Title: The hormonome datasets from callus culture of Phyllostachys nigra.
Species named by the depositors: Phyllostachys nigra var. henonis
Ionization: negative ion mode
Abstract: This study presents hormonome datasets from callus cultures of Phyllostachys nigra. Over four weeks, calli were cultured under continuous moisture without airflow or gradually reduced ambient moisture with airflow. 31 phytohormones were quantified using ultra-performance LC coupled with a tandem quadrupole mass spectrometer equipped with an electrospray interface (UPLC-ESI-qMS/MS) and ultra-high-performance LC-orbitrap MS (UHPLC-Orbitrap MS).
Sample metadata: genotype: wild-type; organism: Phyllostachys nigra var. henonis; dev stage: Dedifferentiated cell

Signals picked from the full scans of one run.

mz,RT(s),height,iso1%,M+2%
137.030,470,1.3e3,-,-
140.986,471,4.6e4,-,-
137.061,472,3.5e3,-,-
137.061,476,3.6e3,-,-
140.986,476,4.3e4,-,-
136.974,478,1.1e3,-,-
140.986,478,4.4e4,-,-
137.036,479,3.1e3,-,-
137.044,479,1.4e3,-,-
141.050,480,8.2e5,-,-
137.061,482,9.5e3,-,-
141.068,482,2.0e3,-,-
137.036,483,2.8e3,-,-
141.044,483,4.8e3,-,-
137.024,485,2.3e5,-,-
141.031,488,3.4e3,-,-
137.036,489,2.9e3,-,-
140.986,490,4.8e4,-,-
137.030,490,1.1e3,-,-
136.999,492,1.2e3,-,-
141.067,493,8.1e2,-,-
137.061,494,3.8e3,-,-
137.044,495,1.3e3,-,-
137.061,496,2.8e3,-,-
137.097,496,2.2e3,-,-
141.092,497,1.4e4,-,-
141.031,498,3.5e3,-,-
137.036,498,2.8e3,-,-
137.036,500,3.1e3,-,-
141.056,501,2.8e4,-,-
141.002,503,7.5e3,-,-
140.986,505,4.5e4,-,-
141.031,507,3.6e3,-,-
137.036,507,3.3e3,-,-
137.049,508,2.2e3,-,-
137.052,508,2.0e3,-,-
140.986,512,4.7e4,-,-
137.036,512,2.6e3,-,-
136.991,513,2.0e3,-,-
137.097,513,1.8e3,-,-
140.995,514,6.4e2,-,-
137.036,515,2.9e3,-,-
137.044,515,1.1e3,-,-
141.092,516,1.9e4,-,-
141.056,516,9.8e3,-,-
141.038,516,3.7e3,-,-
137.004,516,1.8e3,-,-
141.031,517,3.4e3,-,-
141.067,518,1.2e3,-,-
140.986,519,4.7e4,-,-
141.056,521,1.1e4,-,-
137.097,521,5.0e2,-,-
347.118,523,1.9e4,-,-
347.090,523,6.6e3,-,-
349.070,525,1.6e3,-,-
347.147,526,1.2e4,-,-
349.115,527,9.9e3,-,-
349.223,527,2.5e4,-,-
349.105,528,1.4e4,-,-
347.172,528,2.4e5,-,-
349.178,528,1.6e4,-,-
349.133,528,7.9e3,-,-
349.070,529,3.9e3,-,-
349.051,529,2.3e3,-,-
347.078,531,3.2e3,-,-
349.151,532,7.0e5,-,-
349.187,537,5.5e5,-,-
347.227,539,1.7e3,-,-
349.211,541,3.3e3,-,-
347.190,541,2.4e4,-,-
349.163,542,1.6e6,-,-
347.145,543,2.4e3,-,-
347.099,543,4.8e3,-,-
347.227,544,5.4e3,-,-
349.223,545,3.8e4,-,-
346.995,546,8.0e4,-,-
347.079,548,2.5e3,-,-
349.094,552,2.1e5,-,-
347.146,552,6.2e3,-,-
347.163,553,7.8e3,-,-
347.227,554,4.3e3,-,-
349.179,554,9.1e3,-,-
349.104,554,9.5e3,-,-
346.962,555,4.2e3,-,-
349.210,556,2.0e3,-,-
347.099,558,3.0e3,-,-
347.054,558,1.3e3,-,-
347.090,561,5.9e3,-,-
347.198,562,2.9e3,-,-
347.126,563,1.2e5,-,-
347.135,564,3.9e5,-,-
349.187,565,6.0e5,-,-
347.227,566,4.7e3,-,-
347.198,567,2.9e3,-,-
347.099,567,3.8e3,-,-
347.078,569,1.2e4,-,-
179.108,572,2.1e3,-,-
179.083,572,1.1e3,-,-
174.049,572,1.6e3,-,-
179.088,577,3.7e4,-,-
173.995,578,6.3e2,-,-
179.014,581,3.3e4,-,-
179.119,582,6.8e3,-,-
174.122,582,7.2e2,-,-
179.056,583,5.4e3,-,-
179.083,587,7.7e2,-,-
178.999,587,4.2e3,-,-
179.046,589,3.1e3,-,-
174.085,590,1.2e5,-,-
174.122,593,9.3e3,-,-
179.083,593,1.0e3,-,-
174.097,595,2.3e3,-,-
174.049,601,1.4e3,-,-
179.035,604,1.5e5,-,-
174.097,604,1.0e3,-,-
179.048,606,4.9e4,-,-
179.108,609,1.7e3,-,-
174.041,609,2.1e3,-,-
179.010,611,9.6e3,-,-
179.002,612,2.8e3,-,-
179.083,615,8.6e2,-,-
179.119,617,1.6e4,-,-
179.048,619,1.5e3,-,-
174.097,619,3.4e3,-,-
174.122,623,6.9e3,-,-
179.072,624,4.4e4,-,-
179.030,627,6.4e2,-,-
179.083,628,9.7e2,-,-
179.030,629,6.5e2,-,-
178.994,630,3.7e3,-,-
179.108,631,1.5e3,-,-
174.028,634,1.4e3,-,-
179.088,635,7.0e5,-,-
173.995,636,4.8e2,-,-
174.085,638,5.0e4,-,-
174.110,640,1.3e3,-,-
174.056,643,9.6e3,-,-
174.077,649,9.3e2,-,-
179.030,650,6.2e2,-,-
179.075,650,1.2e3,-,-
179.046,652,2.5e3,-,-
174.077,654,7.0e2,-,-
179.092,657,5.6e2,-,-
173.995,659,9.0e2,-,-
174.110,660,3.0e3,-,-
179.071,661,5.1e5,-,-
174.122,662,1.6e4,-,-
179.081,662,3.0e3,-,-
179.082,663,1.4e3,-,-
174.097,664,1.0e3,-,-
174.020,665,1.6e3,-,-
174.078,669,3.4e3,-,-
179.062,669,2.2e3,-,-
179.071,672,4.6e5,-,-
174.122,673,2.0e4,-,-
178.978,675,2.6e4,-,-
179.087,677,1.3e3,-,-
173.995,678,8.4e2,-,-
179.056,680,6.3e3,-,-
179.035,682,8.9e5,-,-
269.124,692,2.5e3,-,-
269.114,692,1.4e3,-,-
263.068,693,1.3e3,-,-
263.035,696,4.5e3,-,-
269.067,697,3.5e3,-,-
263.092,699,3.2e4,-,-
269.249,699,1.8e3,-,-
269.059,701,1.2e3,-,-
269.114,703,1.2e3,-,-
269.249,705,1.3e3,-,-
263.140,708,3.5e3,-,-
269.046,709,2.0e3,-,-
269.059,710,2.6e3,-,-
269.123,710,1.3e3,-,-
263.069,712,2.3e3,-,-
262.993,713,8.0e2,-,-
269.046,714,1.3e3,-,-
269.159,718,1.5e3,-,-
269.124,719,2.1e3,-,-
269.176,722,5.8e3,-,-
269.167,723,1.1e4,-,-
263.042,724,1.4e3,-,-
263.050,725,1.4e3,-,-
269.094,726,5.1e3,-,-
269.123,728,1.7e3,-,-
269.078,728,1.2e3,-,-
263.129,728,8.6e4,-,-
269.115,729,3.0e3,-,-
269.006,729,1.4e3,-,-
263.113,730,1.1e4,-,-
263.140,730,2.1e3,-,-
263.123,730,2.1e3,-,-
269.103,731,2.0e5,-,-
269.176,736,1.4e4,-,-
269.249,737,1.5e3,-,-
269.123,738,3.5e3,-,-
269.006,738,1.2e3,-,-
269.059,739,2.8e3,-,-
269.023,739,1.8e3,-,-
263.150,740,3.3e4,-,-
262.976,742,2.7e3,-,-
269.093,743,2.2e4,-,-
263.041,743,1.5e3,-,-
269.159,744,1.5e4,-,-
269.046,745,5.2e3,-,-
263.104,747,5.7e5,-,-
268.980,747,1.7e3,-,-
269.005,748,1.1e3,-,-
269.249,748,1.7e3,-,-
263.069,748,2.5e3,-,-
263.139,750,3.8e3,-,-
269.150,750,7.7e3,-,-
269.059,751,2.5e3,-,-
269.115,753,1.5e3,-,-
263.093,756,4.5e5,-,-
263.140,757,2.0e3,-,-
269.124,758,1.8e3,-,-
269.249,758,1.5e3,-,-
269.006,759,1.0e3,-,-
263.069,760,2.8e3,-,-
269.059,761,2.8e3,-,-
269.150,762,6.8e3,-,-
269.046,765,3.0e3,-,-
269.115,768,1.1e3,-,-
269.249,768,1.5e3,-,-
263.150,769,7.0e3,-,-
263.041,769,1.5e3,-,-
263.069,770,1.6e3,-,-
263.140,771,1.4e3,-,-
263.129,772,4.6e4,-,-
269.176,775,4.7e4,-,-
263.035,775,2.1e3,-,-
263.140,776,1.9e3,-,-
269.130,777,8.4e3,-,-
269.103,778,4.5e4,-,-
269.046,778,6.2e3,-,-
269.140,780,1.6e5,-,-
263.177,782,3.8e3,-,-
269.166,783,9.3e5,-,-
263.114,784,4.6e3,-,-
269.175,787,2.7e4,-,-
263.129,787,1.1e6,-,-
263.177,789,1.5e3,-,-
269.046,789,5.9e3,-,-
269.025,789,1.8e3,-,-
263.041,790,2.5e3,-,-
263.025,791,4.4e3,-,-
269.059,793,1.8e3,-,-
268.999,797,6.0e4,-,-
269.123,799,3.4e3,-,-
263.140,800,1.2e3,-,-
263.177,800,1.1e3,-,-
269.176,802,2.6e4,-,-
269.068,802,3.3e3,-,-
263.140,804,1.2e3,-,-
269.159,804,3.5e4,-,-
263.069,805,2.6e3,-,-
263.056,807,4.0e3,-,-
263.140,808,1.4e3,-,-
262.976,808,1.1e3,-,-
268.999,812,2.7e4,-,-
269.088,812,1.1e4,-,-
269.152,813,1.6e3,-,-
263.035,816,1.8e3,-,-
263.165,816,1.5e3,-,-
263.035,819,2.0e3,-,-
269.166,820,1.8e3,-,-
269.123,820,1.8e3,-,-
263.041,820,1.4e3,-,-
269.115,821,3.3e3,-,-
262.988,822,1.3e4,-,-
269.067,826,2.1e3,-,-
269.082,831,2.1e4,-,-
263.035,831,1.6e3,-,-
269.176,832,2.0e4,-,-
269.035,833,2.0e3,-,-
269.249,833,1.1e3,-,-
263.069,834,1.2e3,-,-
263.041,836,1.7e3,-,-
262.934,836,1.2e3,-,-
269.123,837,1.2e3,-,-
263.035,837,2.0e3,-,-
263.069,839,1.7e3,-,-
269.059,840,2.6e3,-,-
268.999,843,1.2e4,-,-
263.140,846,2.1e3,-,-
263.086,848,1.5e3,-,-
269.082,851,1.6e3,-,-
268.980,852,1.8e3,-,-
269.123,854,1.5e3,-,-
269.006,854,1.3e3,-,-
263.035,854,2.1e3,-,-
263.177,855,2.1e3,-,-
269.176,856,2.2e5,-,-
263.104,858,1.3e4,-,-
263.056,860,2.1e3,-,-
269.017,860,2.1e3,-,-
269.040,861,1.2e3,-,-
263.041,862,1.9e3,-,-
269.067,862,2.5e3,-,-
263.006,865,2.8e4,-,-
268.999,866,2.5e3,-,-
263.140,866,4.4e3,-,-
269.123,867,2.4e3,-,-
269.249,869,1.1e3,-,-
263.035,869,1.8e3,-,-
269.159,869,5.0e3,-,-
209.101,871,1.1e3,-,-
214.036,875,1.1e3,-,-
209.014,875,1.1e3,-,-
214.117,876,1.1e5,-,-
209.101,877,9.7e2,-,-
209.095,877,5.8e3,-,-
214.003,878,1.5e3,-,-
214.073,878,1.0e3,-,-
214.145,881,1.5e6,-,-
209.155,881,1.1e3,-,-
214.130,883,3.4e3,-,-
209.067,883,1.1e4,-,-
209.057,885,1.8e3,-,-
209.155,888,9.0e2,-,-
214.072,889,1.4e3,-,-
214.063,890,1.3e3,-,-
209.021,891,9.3e2,-,-
209.014,892,1.4e3,-,-
209.102,894,3.6e4,-,-
214.036,894,1.4e3,-,-
209.155,895,1.3e3,-,-
214.109,896,6.2e4,-,-
214.036,898,1.0e3,-,-
214.081,901,9.0e2,-,-
214.003,902,1.8e3,-,-
214.063,902,1.3e3,-,-
214.072,903,1.7e3,-,-
209.082,905,3.5e4,-,-
214.072,905,1.1e3,-,-
209.005,906,6.2e3,-,-
214.117,909,2.9e4,-,-
209.057,910,1.6e3,-,-
209.155,910,7.6e2,-,-
214.149,910,8.3e5,-,-
214.003,912,1.3e3,-,-
214.036,914,1.1e3,-,-
209.014,916,1.4e3,-,-
209.101,919,8.7e2,-,-
214.072,919,1.5e3,-,-
209.056,921,1.1e3,-,-
214.091,925,4.0e3,-,-
208.985,926,1.7e3,-,-
214.063,927,1.6e3,-,-
209.155,928,1.7e3,-,-
209.013,928,1.6e3,-,-
214.003,930,1.7e3,-,-
209.056,932,1.1e3,-,-
214.080,932,8.3e2,-,-
214.072,933,1.4e3,-,-
209.021,935,7.5e2,-,-
214.063,937,1.6e3,-,-
208.985,939,1.4e3,-,-
209.057,940,1.2e3,-,-
209.009,941,3.8e3,-,-
209.155,942,9.8e2,-,-
214.154,943,1.5e3,-,-
209.155,947,1.1e3,-,-
209.057,947,1.6e3,-,-
214.063,949,1.7e3,-,-
214.072,950,9.3e2,-,-
214.081,950,9.2e2,-,-
214.154,951,1.2e3,-,-
209.119,952,1.9e4,-,-
209.102,955,5.5e4,-,-
214.081,957,8.9e2,-,-
214.182,958,1.2e3,-,-
209.013,958,1.3e3,-,-
214.153,959,1.0e3,-,-
214.081,961,1.2e3,-,-
214.072,963,9.0e2,-,-
209.014,964,1.2e3,-,-
214.036,965,1.0e3,-,-
209.072,966,7.0e3,-,-
209.082,967,4.1e5,-,-
209.101,967,1.3e5,-,-
214.036,968,1.1e3,-,-
214.150,969,8.9e2,-,-
213.952,970,8.8e2,-,-
214.080,970,8.0e2,-,-
209.095,970,5.4e3,-,-
214.153,970,1.7e3,-,-
209.014,971,1.1e3,-,-
214.063,971,1.3e3,-,-
214.072,974,1.5e3,-,-
214.080,977,1.1e3,-,-
214.150,979,9.9e2,-,-
214.072,984,1.8e3,-,-
214.145,987,9.1e4,-,-
209.013,988,1.4e3,-,-
214.153,991,1.6e3,-,-
209.155,993,2.1e3,-,-
214.063,996,1.4e3,-,-
209.101,997,1.4e3,-,-
